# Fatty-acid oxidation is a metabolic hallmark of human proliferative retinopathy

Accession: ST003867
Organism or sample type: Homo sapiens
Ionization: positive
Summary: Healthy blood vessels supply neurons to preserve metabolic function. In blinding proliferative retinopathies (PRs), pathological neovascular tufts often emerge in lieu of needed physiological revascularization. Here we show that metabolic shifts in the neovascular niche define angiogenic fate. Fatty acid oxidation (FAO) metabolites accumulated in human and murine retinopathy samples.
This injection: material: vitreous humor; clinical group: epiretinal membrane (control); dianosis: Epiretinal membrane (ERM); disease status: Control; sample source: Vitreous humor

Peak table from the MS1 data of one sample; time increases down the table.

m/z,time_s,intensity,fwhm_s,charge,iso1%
142.123,25,1.4e5,42,-,-
171.102,25,7.4e4,5,-,-
101.079,25,4.9e4,27,-,-
164.136,25,7.7e4,32,-,-
356.280,25,7.2e4,28,-,-
181.988,26,6.2e4,9,-,-
107.967,26,1.2e5,13,-,-
149.117,26,4.8e4,21,-,-
167.013,27,1.5e5,7,-,-
141.959,27,7.0e4,14,-,-
98.071,27,6.9e4,8,-,-
151.035,27,6.5e4,10,-,-
182.985,28,1.4e5,14,-,-
125.986,28,2.0e5,7,-,-
130.086,29,1.4e5,64,-,-
158.096,30,8.0e4,78,-,-
185.117,30,6.6e4,54,-,-
85.076,31,2.5e5,2,-,-
123.080,31,1.2e5,12,-,-
234.134,33,9.9e4,76,-,-
207.159,36,6.7e4,78,-,-
214.084,37,7.2e4,9,-,-
171.102,39,6.7e4,32,-,-
123.079,41,4.2e5,2,-,-
110.071,41,2.8e5,2,-,-
122.071,41,9.5e4,2,-,-
140.082,41,7.6e4,2,-,-
214.084,43,7.5e4,10,-,-
123.092,43,7.2e5,39,-,-
71.060,44,6.5e4,70,-,-
82.053,45,5.7e5,5,-,-
76.039,45,1.0e5,3,-,-
97.076,45,6.0e4,2,-,-
85.076,45,6.3e5,2,-,-
123.079,45,5.7e5,3,1,6
110.071,45,2.7e5,4,-,-
101.035,45,7.0e4,5,-,-
112.087,45,5.7e4,5,-,-
214.095,46,9.3e4,58,-,-
82.053,47,7.7e5,2,-,-
81.045,47,2.8e5,2,-,-
99.055,47,7.5e4,2,-,-
214.085,47,5.7e4,3,-,-
173.081,50,1.8e5,54,-,-
110.071,51,1.7e5,3,-,-
124.095,51,5.4e4,72,-,-
85.076,51,3.7e5,4,-,-
123.079,51,3.1e5,3,-,-
82.053,51,2.6e5,4,-,-
137.107,55,5.3e4,79,-,-
200.972,55,1.5e5,62,-,-
214.084,55,7.7e4,9,-,-
158.118,56,9.5e4,81,-,-
224.992,56,5.7e4,65,-,-
221.994,57,4.7e4,65,-,-
85.076,60,9.0e5,2,-,-
82.053,60,7.1e5,2,-,-
123.079,60,6.7e5,2,-,-
110.071,60,2.9e5,2,-,-
81.045,60,2.1e5,2,-,-
76.039,60,1.4e5,2,-,-
101.071,60,1.3e5,2,-,-
101.035,60,8.4e4,2,-,-
99.055,60,7.8e4,2,-,-
122.071,60,7.5e4,4,-,-
97.076,60,6.5e4,2,-,-
98.071,60,6.1e4,3,-,-
112.087,60,5.3e4,2,-,-
223.988,61,9.4e5,75,-,-
182.962,61,2.2e5,65,-,-
139.075,61,6.5e4,10,-,-
232.986,62,4.7e4,5,-,-
248.022,63,1.2e5,6,-,-
110.071,64,1.2e5,2,-,-
214.084,64,8.1e4,12,-,-
85.076,64,2.4e5,2,-,-
214.085,66,7.4e4,16,-,-
275.991,67,3.0e5,9,-,-
123.079,67,2.9e5,4,-,-
369.352,67,5.5e4,6,-,-
152.071,68,3.5e5,6,1,9
254.009,68,1.5e5,8,-,-
265.004,68,1.4e5,10,-,-
250.988,68,1.7e5,10,-,-
272.970,68,6.6e4,10,-,-
421.081,69,2.1e5,6,1,15
399.251,69,1.4e5,2,1,18
140.082,70,6.6e4,4,-,-
82.053,71,5.6e5,3,-,-
85.076,71,5.2e5,3,-,-
123.079,71,4.9e5,3,1,5
110.071,71,2.0e5,3,-,-
81.045,71,2.0e5,3,-,-
101.071,71,9.2e4,3,-,-
76.039,71,7.5e4,4,-,-
85.040,71,6.5e4,10,-,-
122.071,71,6.2e4,3,-,-
99.055,71,5.8e4,4,-,-
97.076,71,5.7e4,2,-,-
98.071,71,4.7e4,2,-,-
214.180,71,7.3e4,67,-,-
206.167,72,6.1e4,79,-,-
465.045,72,5.0e4,8,-,-
256.227,73,7.9e4,66,1,16
277.085,73,5.9e4,8,-,-
364.342,73,5.1e4,5,-,-
214.094,73,7.2e4,8,-,-
171.102,73,5.5e4,7,-,-
244.191,74,7.5e4,53,-,-
107.967,75,5.1e4,8,-,-
224.988,76,9.5e4,74,-,-
123.079,77,5.8e5,4,-,-
82.053,77,5.6e5,4,-,-
218.988,77,1.0e5,6,-,-
85.076,78,4.8e5,3,1,3
178.991,78,4.9e4,67,-,-
171.102,79,5.5e4,5,-,-
126.895,80,7.4e4,3,-,-
214.084,80,7.4e4,18,-,-
124.897,80,7.0e4,4,-,-
263.082,80,5.0e4,26,-,-
282.075,80,4.8e4,7,-,-
214.085,81,5.1e4,5,-,-
82.053,81,5.0e5,2,-,-
110.071,81,2.2e5,4,-,-
122.071,81,8.3e4,3,-,-
344.228,81,6.6e4,82,-,-
112.087,81,5.8e4,6,-,-
126.103,81,5.2e4,9,-,-
385.178,82,1.6e5,5,1,24
475.297,82,5.4e4,8,1,32
338.342,82,1.7e5,42,1,25
141.110,82,1.2e5,86,-,-
365.106,82,5.8e4,15,-,-
159.157,83,5.4e4,78,-,-
185.117,83,4.8e4,10,-,-
371.163,84,2.0e5,7,1,17
357.147,85,1.9e5,8,1,19
452.395,85,5.7e4,10,1,36
139.050,86,8.2e4,59,-,-
424.363,86,6.3e4,38,-,-
166.098,86,4.8e4,69,-,-
343.131,87,7.1e4,6,-,-
438.379,87,7.8e4,75,-,-
300.202,88,9.2e4,84,-,-
157.084,88,4.9e4,18,-,-
101.035,89,5.4e4,8,-,-
214.084,89,7.0e4,7,-,-
76.039,89,6.5e4,2,-,-
168.077,90,7.6e4,65,-,-
399.123,91,9.5e4,3,1,24
82.053,92,6.1e5,3,-,-
123.079,92,5.6e5,3,1,6
85.040,92,6.3e4,5,-,-
85.076,92,4.1e5,4,1,3
110.071,92,1.6e5,7,-,-
76.039,92,5.2e4,6,-,-
307.096,93,2.1e5,3,1,21
794.724,94,1.0e5,6,-,-
782.724,94,7.5e4,6,1,59
702.588,94,6.7e4,5,1,49
766.692,94,5.2e4,5,1,63
754.692,94,4.8e4,6,1,51
768.708,95,7.7e4,5,1,58
780.708,95,5.7e4,5,1,73
646.525,95,1.9e5,5,1,41
674.557,95,1.2e5,5,1,42
684.614,95,9.4e4,6,1,45
792.707,95,7.3e4,5,1,46
214.085,95,6.6e4,10,-,-
740.677,95,5.4e4,5,-,-
730.583,95,4.7e4,5,-,-
219.174,96,9.4e5,2,-,-
367.336,96,1.7e5,5,1,32
656.583,96,1.4e5,5,1,39
796.739,96,1.0e5,6,1,50
607.566,96,9.1e4,5,1,40
772.274,96,6.7e4,5,1,78
795.727,96,5.9e4,5,-,-
277.216,96,5.2e4,6,-,-
579.535,96,4.8e4,5,-,-
712.645,96,4.7e4,6,1,60
628.551,96,1.3e5,5,1,34
214.088,96,1.3e5,3,-,-
698.255,96,1.2e5,4,1,54
551.504,96,8.0e4,8,-,-
618.494,96,7.7e4,5,1,42
758.222,97,2.9e5,5,1,66
624.236,97,2.0e5,4,1,48
572.488,97,9.8e4,5,1,45
600.520,97,7.7e4,5,1,37
728.603,97,6.0e4,4,-,-
776.232,97,7.6e5,4,1,57
684.203,97,7.2e5,5,1,55
515.413,97,4.3e5,5,1,28
564.429,97,3.4e5,4,1,36
647.459,97,2.5e5,4,1,44
532.439,97,2.4e5,4,1,34
605.316,97,9.8e4,4,1,39
698.499,97,7.5e4,4,-,-
